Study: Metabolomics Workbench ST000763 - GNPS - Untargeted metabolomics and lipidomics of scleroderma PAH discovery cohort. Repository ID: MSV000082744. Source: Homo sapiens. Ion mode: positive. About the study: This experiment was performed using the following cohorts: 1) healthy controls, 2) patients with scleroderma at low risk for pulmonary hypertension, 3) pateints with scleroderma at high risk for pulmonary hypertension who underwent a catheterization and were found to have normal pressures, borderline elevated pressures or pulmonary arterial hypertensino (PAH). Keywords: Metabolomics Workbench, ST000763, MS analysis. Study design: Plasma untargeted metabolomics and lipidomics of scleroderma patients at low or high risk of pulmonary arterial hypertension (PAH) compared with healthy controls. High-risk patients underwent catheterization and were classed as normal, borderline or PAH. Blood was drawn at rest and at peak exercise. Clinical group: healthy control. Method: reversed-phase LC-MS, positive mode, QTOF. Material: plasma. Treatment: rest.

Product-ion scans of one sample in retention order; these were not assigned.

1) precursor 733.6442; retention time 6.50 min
Dominant (above 20% of base peak): [184.073 185.076]
Intermediate (5-20%): [186.078 715.597]

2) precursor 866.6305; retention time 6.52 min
Dominant (above 20% of base peak): [808.582]
Intermediate (5-20%): [184.074 767.548 866.640]
Minor (below 5%): [626.521 681.584 766.569]

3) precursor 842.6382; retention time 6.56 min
Dominant (above 20% of base peak): [784.583]
Intermediate (5-20%): [184.073]
Minor (below 5%): [657.572]

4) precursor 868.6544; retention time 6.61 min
Dominant (above 20% of base peak): [810.604 868.645]
Intermediate (5-20%): [184.074 769.583 785.599]
Minor (below 5%): [768.595]

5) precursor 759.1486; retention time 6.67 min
Dominant (above 20% of base peak): [184.073]
Intermediate (5-20%): [185.077]
Minor (below 5%): [125.001]

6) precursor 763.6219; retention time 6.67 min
Dominant (above 20% of base peak): [184.074 185.077 186.078]
Intermediate (5-20%): [187.081]
Minor (below 5%): [761.156]

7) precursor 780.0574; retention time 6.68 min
Dominant (above 20% of base peak): [780.056]
Intermediate (5-20%): [184.073 478.329 504.343 505.349 651.938]
Minor (below 5%): [86.094 417.169 419.263 478.253 479.334 491.293 504.273 577.514 577.541 578.530 638.938 639.536 666.263 720.528 739.466 760.576 761.579 765.490 772.526]

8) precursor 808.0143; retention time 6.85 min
Dominant (above 20% of base peak): [184.072 625.513 749.511 786.599 787.601]
Intermediate (5-20%): [185.078 788.595 788.620]
Minor (below 5%): [125.000 603.528]

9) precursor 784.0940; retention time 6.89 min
Dominant (above 20% of base peak): [184.073]
Intermediate (5-20%): [185.075]
Minor (below 5%): [125.001]

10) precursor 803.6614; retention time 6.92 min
Dominant (above 20% of base peak): [184.073 803.658]
Intermediate (5-20%): [745.590]
Minor (below 5%): [185.075 186.077 437.306 603.532 604.537 720.584 744.553 744.597 785.646 796.574 797.595]

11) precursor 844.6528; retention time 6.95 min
Dominant (above 20% of base peak): [786.598 844.648]
Intermediate (5-20%): [184.074 604.536 745.553]

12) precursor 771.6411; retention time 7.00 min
Dominant (above 20% of base peak): [184.074 630.552]
Minor (below 5%): [185.077 753.632]

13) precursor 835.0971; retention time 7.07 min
Dominant (above 20% of base peak): [629.546 651.526 775.523]
Intermediate (5-20%): [146.981 184.073 491.253 652.529 776.522]
Minor (below 5%): [528.340 630.551 831.926 835.095]

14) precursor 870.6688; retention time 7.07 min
Dominant (above 20% of base peak): [812.613]
Intermediate (5-20%): [184.073 870.663]

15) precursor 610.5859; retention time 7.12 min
Dominant (above 20% of base peak): [575.491 610.584]
Intermediate (5-20%): [59.064 312.262 338.277]
Minor (below 5%): [264.270 282.275 311.263 337.264 337.288 338.291 339.269 339.289 340.298 369.355 534.518 592.534 592.571 593.484 593.515]

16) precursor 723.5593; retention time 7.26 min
Dominant (above 20% of base peak): [580.532 582.541 723.558]
Intermediate (5-20%): [581.538]

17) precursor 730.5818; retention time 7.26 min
Dominant (above 20% of base peak): [337.272 338.277 339.279 392.293 393.295 394.299 589.550]
Intermediate (5-20%): [307.288 461.285 588.550 712.556]
Minor (below 5%): [308.303 340.293 462.283 587.540]

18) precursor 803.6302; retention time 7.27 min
Dominant (above 20% of base peak): [579.529 803.631]
Intermediate (5-20%): [184.073 220.176 225.101 385.271 418.307 634.618 662.551 702.538 750.466 796.611]
Minor (below 5%): [185.080 219.176 386.274 386.287 419.313 606.551 702.565 772.637 789.627]

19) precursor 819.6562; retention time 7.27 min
Dominant (above 20% of base peak): [579.534 720.550]
Intermediate (5-20%): [184.073 634.579 759.499 760.537 761.586]
Minor (below 5%): [506.361 629.591 636.558 760.567 761.638]

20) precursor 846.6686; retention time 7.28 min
Dominant (above 20% of base peak): [788.612]
Intermediate (5-20%): [184.073]

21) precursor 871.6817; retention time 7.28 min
Dominant (above 20% of base peak): [184.074 219.174 788.611 813.626]
Intermediate (5-20%): [784.526 798.534 812.613 854.597]
Minor (below 5%): [812.668]

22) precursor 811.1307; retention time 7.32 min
Dominant (above 20% of base peak): [184.073 627.532 751.519 788.615]
Intermediate (5-20%): [605.551 752.516 774.574]
Minor (below 5%): [146.982 650.583 789.615 793.658 809.073]

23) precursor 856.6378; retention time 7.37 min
Dominant (above 20% of base peak): [856.641]
Intermediate (5-20%): [184.074 798.633]
Minor (below 5%): [577.579 673.510 739.624 796.634 797.619]

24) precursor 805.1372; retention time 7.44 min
Dominant (above 20% of base peak): [184.072 736.546 746.603 773.657 788.609 795.630 796.618 799.647 805.136]
Intermediate (5-20%): [612.563 736.577 773.625 777.558 788.626 788.663 795.654 795.668]
Minor (below 5%): [185.081 572.569 590.578 762.581 797.632]

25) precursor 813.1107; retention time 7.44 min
Dominant (above 20% of base peak): [184.073 813.117]
Intermediate (5-20%): [185.077]
Minor (below 5%): [788.609]

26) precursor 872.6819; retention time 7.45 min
Dominant (above 20% of base peak): [814.628]
Intermediate (5-20%): [184.074]

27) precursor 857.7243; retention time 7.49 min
Dominant (above 20% of base peak): [799.662]
Intermediate (5-20%): [184.073]
Minor (below 5%): [758.569]

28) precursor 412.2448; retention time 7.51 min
Dominant (above 20% of base peak): [100.114 412.246]
Intermediate (5-20%): [83.090]

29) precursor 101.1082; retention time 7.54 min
Dominant (above 20% of base peak): [55.058 56.061 59.063 84.092]
Intermediate (5-20%): [54.049 60.047]

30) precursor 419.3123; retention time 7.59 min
Dominant (above 20% of base peak): [419.313]
Intermediate (5-20%): [71.088 149.020 149.031 162.948 184.075 275.169 294.132 410.305]
Minor (below 5%): [88.112 100.115 136.928 251.045 251.151 262.246]

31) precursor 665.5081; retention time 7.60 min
Dominant (above 20% of base peak): [609.399 665.506]
Intermediate (5-20%): [496.273 497.264 552.332 553.337 566.569 608.402 630.533]
Minor (below 5%): [282.294 299.303 327.226 339.286 361.269 440.210 441.200 483.364 496.258 497.291 608.387 609.371 663.390]

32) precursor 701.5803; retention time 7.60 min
Dominant (above 20% of base peak): [59.065 184.071 581.530 603.525]

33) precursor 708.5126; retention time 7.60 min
Dominant (above 20% of base peak): [607.389 663.448 708.510]
Intermediate (5-20%): [495.273 551.329 567.555 667.234]
Minor (below 5%): [439.205 593.543]

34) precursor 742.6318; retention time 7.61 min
Dominant (above 20% of base peak): [100.114 184.072 337.268 699.472 707.504 742.638]
Intermediate (5-20%): [83.087 337.286 601.529 627.523]
Minor (below 5%): [287.226 601.556]

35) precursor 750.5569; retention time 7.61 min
Dominant (above 20% of base peak): [184.073 750.551]
Intermediate (5-20%): [88.114 185.077]
Minor (below 5%): [186.081 663.439 663.461]

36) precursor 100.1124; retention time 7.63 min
Dominant (above 20% of base peak): [55.058 83.088 100.115]
Minor (below 5%): [53.043]

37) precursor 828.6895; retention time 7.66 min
Dominant (above 20% of base peak): [184.073 630.612 648.622 666.640 810.671]
Intermediate (5-20%): [264.267 628.606 629.602 647.614 768.525]
Minor (below 5%): [265.275 282.283 618.603 632.626]

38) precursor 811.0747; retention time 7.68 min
Dominant (above 20% of base peak): [184.073 627.585 751.578]
Intermediate (5-20%): [626.581 750.573 787.660]
Minor (below 5%): [626.608 628.601 750.596]

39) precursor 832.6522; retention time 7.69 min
Dominant (above 20% of base peak): [774.638 832.654]
Intermediate (5-20%): [184.073 630.619 670.634]
Minor (below 5%): [612.604 649.509 652.624 691.603 773.505 792.554 792.576 803.121]

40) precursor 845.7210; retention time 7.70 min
Dominant (above 20% of base peak): [787.667 845.717]
Intermediate (5-20%): [184.074]

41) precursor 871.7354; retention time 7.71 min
Dominant (above 20% of base peak): [813.683]
Intermediate (5-20%): [184.074 871.733]

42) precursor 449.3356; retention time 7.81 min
Dominant (above 20% of base peak): [59.063 449.339]
Intermediate (5-20%): [350.337 366.174 366.198 410.325 418.831 419.327 428.828]
Minor (below 5%): [84.083 264.140 350.208 366.283 389.226 410.296 419.301 419.349 428.807]

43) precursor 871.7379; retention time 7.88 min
Dominant (above 20% of base peak): [813.682]
Intermediate (5-20%): [184.072 871.731]
Minor (below 5%): [811.660]

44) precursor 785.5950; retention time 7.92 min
Dominant (above 20% of base peak): [184.073 785.588]
Intermediate (5-20%): [767.654]
Minor (below 5%): [185.077 219.175 236.235 264.269 587.593 605.602 644.620 750.627]

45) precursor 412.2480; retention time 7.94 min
Dominant (above 20% of base peak): [100.113 412.244]
Intermediate (5-20%): [55.057]

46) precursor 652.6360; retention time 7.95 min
Dominant (above 20% of base peak): [634.614 652.631]
Intermediate (5-20%): [59.063 337.268 353.261 355.288 355.325 379.294 381.294 547.470 553.577 616.612 617.518 617.546]
Minor (below 5%): [264.268 282.281 337.283 339.274 340.295 407.312 409.334 435.347 519.421 519.453 575.496 575.519 594.582 634.658]

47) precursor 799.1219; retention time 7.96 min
Dominant (above 20% of base peak): [184.073 618.625 780.650 780.675 781.656 781.690]
Intermediate (5-20%): [278.284 602.607]

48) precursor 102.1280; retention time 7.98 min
Dominant (above 20% of base peak): [60.048 102.130]
Intermediate (5-20%): [58.068 60.085 74.099]
Minor (below 5%): [57.075 72.084]

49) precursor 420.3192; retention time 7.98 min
Dominant (above 20% of base peak): [325.040 411.313 420.317]
Intermediate (5-20%): [129.015 162.946 222.017 264.269 333.220 385.334]
Minor (below 5%): [100.116 118.920 149.024 150.028 281.017 297.015 336.198 337.204 343.046 355.075 402.294 403.146]

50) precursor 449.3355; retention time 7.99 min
Dominant (above 20% of base peak): [59.063 449.334]
Intermediate (5-20%): [350.346 419.804 428.811]
Minor (below 5%): [84.084 207.164 263.114 419.304 420.314]

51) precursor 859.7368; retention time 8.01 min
Dominant (above 20% of base peak): [184.073 801.678]
Intermediate (5-20%): [760.582 764.587 823.676]
Minor (below 5%): [640.592]
